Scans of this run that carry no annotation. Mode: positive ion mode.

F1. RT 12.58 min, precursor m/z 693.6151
115.086	539
125.136	254
158.968	416
184.075	666
216.920	320
226.950	999
313.274	298
362.932	408
379.330	394
398.346	324

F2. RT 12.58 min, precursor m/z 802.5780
158.963	442
184.072	603
226.951	999
270.981	349
296.947	362
362.925	630
430.917	718
464.908	302
742.512	369
753.702	329

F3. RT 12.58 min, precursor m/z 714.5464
137.068	331
155.178	318
184.070	426
226.956	999
317.187	318
339.290	961
575.540	617
655.468	547
712.673	337
714.543	566

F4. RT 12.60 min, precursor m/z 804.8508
226.949	999
227.955	347
362.925	326
593.507	340
658.793	326
692.833	333
702.862	374
742.550	353
802.428	320
802.572	836

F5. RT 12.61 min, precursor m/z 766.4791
115.940	92
158.962	166
184.073	999
226.951	785
294.941	158
362.927	690
430.916	416
498.905	97
764.551	99
766.476	100

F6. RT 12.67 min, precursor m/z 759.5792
184.076	626
216.915	346
354.889	393
362.927	673
410.436	306
430.915	493
463.253	353
555.388	333
664.865	320
759.574	999

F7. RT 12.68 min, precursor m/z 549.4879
141.088	741
151.112	999
183.060	677
241.192	951
259.028	854
275.214	773
342.154	741
343.217	677
366.189	725
547.381	693

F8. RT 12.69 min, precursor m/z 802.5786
146.983	355
158.964	690
184.081	414
226.951	999
235.121	388
362.925	710
430.909	375
743.496	427
745.518	467
802.572	559

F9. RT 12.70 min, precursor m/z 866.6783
184.072	235
187.132	206
226.950	999
290.212	201
376.286	193
430.913	285
593.504	206
597.042	235
803.579	264
838.816	218

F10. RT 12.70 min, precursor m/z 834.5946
158.961	198
184.075	198
226.952	662
294.934	219
362.928	619
430.915	999
498.901	619
499.914	167
566.887	219
766.487	202

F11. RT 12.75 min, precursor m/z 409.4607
158.961	343
177.047	382
226.949	450
277.134	333
294.176	392
298.342	333
355.140	509
371.160	999
406.717	509
407.215	362

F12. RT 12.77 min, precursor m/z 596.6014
158.965	177
226.948	238
249.155	105
311.293	537
312.326	366
313.334	236
330.329	101
362.934	99
576.370	99
596.596	999

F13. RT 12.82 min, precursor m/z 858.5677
215.189	292
226.950	999
294.933	391
379.925	333
566.895	315
589.146	438
592.867	298
790.570	567
791.568	590
792.618	304

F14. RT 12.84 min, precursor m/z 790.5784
184.072	695
226.949	358
362.926	344
430.912	237
522.516	277
608.515	217
710.382	241
731.501	999
732.501	354
790.572	548

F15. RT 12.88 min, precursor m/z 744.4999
176.994	243
184.072	999
185.073	247
226.953	380
310.911	195
362.924	262
701.463	232
702.468	217
709.382	428
744.498	240

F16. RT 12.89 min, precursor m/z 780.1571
91.891	130
146.981	142
158.960	180
164.006	130
184.072	999
226.950	491
294.930	145
430.928	219
714.536	137
780.151	211

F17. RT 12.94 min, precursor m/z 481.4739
88.035	223
163.068	192
196.172	177
212.230	192
224.258	181
240.229	999
242.244	384
343.167	181
349.199	181
451.456	304

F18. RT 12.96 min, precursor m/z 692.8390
115.086	294
159.072	194
184.072	895
184.091	201
216.923	306
226.948	999
397.337	339
410.481	235
474.945	216
548.842	198

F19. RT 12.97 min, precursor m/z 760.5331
158.964	244
226.949	999
352.890	418
353.894	234
362.931	259
362.973	234
420.885	259
422.885	373
745.496	259
760.525	492

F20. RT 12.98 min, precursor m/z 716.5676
184.077	363
226.950	534
242.930	236
337.280	329
339.290	999
379.271	233
509.490	215
648.582	441
655.475	380
714.536	339

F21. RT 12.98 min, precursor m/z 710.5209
226.949	999
265.249	220
281.216	216
299.192	242
386.248	238
430.935	207
460.910	211
569.490	277
707.557	211
710.515	352

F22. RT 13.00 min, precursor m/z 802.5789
158.961	999
184.070	660
226.951	975
362.930	678
498.910	400
566.883	418
657.493	375
743.485	454
745.517	642
770.847	454

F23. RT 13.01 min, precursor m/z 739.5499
124.997	225
164.007	702
184.072	522
226.950	999
362.926	518
576.535	248
597.522	222
599.532	240
695.500	424
701.446	398

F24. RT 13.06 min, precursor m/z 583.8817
158.962	594
174.936	432
181.082	378
189.085	396
201.074	414
207.063	423
226.949	999
243.940	684
312.327	540
520.793	396

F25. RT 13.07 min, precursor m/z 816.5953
184.073	886
226.948	999
227.948	452
293.211	443
362.923	938
430.912	556
566.850	478
678.633	495
748.521	547
755.493	643

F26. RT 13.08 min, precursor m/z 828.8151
226.952	485
360.917	243
362.928	328
420.891	247
486.355	319
624.876	262
660.839	376
760.511	999
761.516	347
764.549	595

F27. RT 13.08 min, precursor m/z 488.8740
90.946	268
154.032	214
158.963	239
216.918	234
226.951	999
300.914	323
352.892	234
363.245	209
471.374	209
486.390	283

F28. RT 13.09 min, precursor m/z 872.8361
226.950	999
294.940	254
430.912	588
498.903	289
526.450	259
566.874	254
587.333	299
802.566	461
804.585	289
805.587	527

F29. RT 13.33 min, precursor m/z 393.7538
173.058	508
184.073	551
223.951	456
267.163	663
285.171	801
303.180	999
319.240	465
338.923	482
367.197	465
373.252	517

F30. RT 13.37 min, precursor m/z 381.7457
245.121	515
275.983	484
282.825	484
285.175	505
313.199	690
333.882	484
340.379	628
341.179	999
346.871	525
354.372	494

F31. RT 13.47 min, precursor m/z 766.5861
52.966	125
113.128	125
125.000	219
157.096	122
184.074	999
185.081	117
602.678	178
684.115	136
693.616	133
764.567	128

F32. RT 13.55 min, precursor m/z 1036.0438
115.033	255
692.757	287
705.695	379
729.162	248
818.104	313
862.630	372
943.988	999
944.107	392
944.963	242
944.999	450

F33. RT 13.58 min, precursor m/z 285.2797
58.015	495
171.096	438
198.931	999
200.893	428
207.000	476
215.890	619
216.882	409
234.946	428
242.928	419
245.041	476

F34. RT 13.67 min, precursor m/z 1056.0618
129.054	568
136.047	372
139.089	362
883.089	392
883.817	431
917.601	598
943.441	646
943.986	999
944.993	803
945.045	421

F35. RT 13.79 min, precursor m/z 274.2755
152.953	232
158.930	210
170.961	291
198.932	664
216.941	424
222.955	219
234.949	999
235.948	227
252.956	369
269.914	270

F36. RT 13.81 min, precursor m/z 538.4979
150.965	530
291.294	452
350.407	478
382.088	434
395.486	999
410.859	443
428.847	669
440.429	443
448.852	434
458.811	469

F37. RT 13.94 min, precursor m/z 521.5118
115.035	384
373.355	476
399.854	392
405.842	423
427.838	507
442.483	899
451.488	999
484.812	476
498.489	599
507.499	592

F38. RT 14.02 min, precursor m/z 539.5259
346.904	376
386.469	481
444.901	428
451.498	601
461.251	541
464.884	526
489.488	383
498.495	999
507.497	639
521.166	383

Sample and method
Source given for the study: Bryozoan and Tunicates
MS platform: maXis
Preparation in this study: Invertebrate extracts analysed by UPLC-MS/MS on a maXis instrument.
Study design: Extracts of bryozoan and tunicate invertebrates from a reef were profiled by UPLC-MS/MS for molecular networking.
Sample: method: UPLC-MS/MS, maXis; material: invertebrate extract (bryozoan or tunicate)
Title: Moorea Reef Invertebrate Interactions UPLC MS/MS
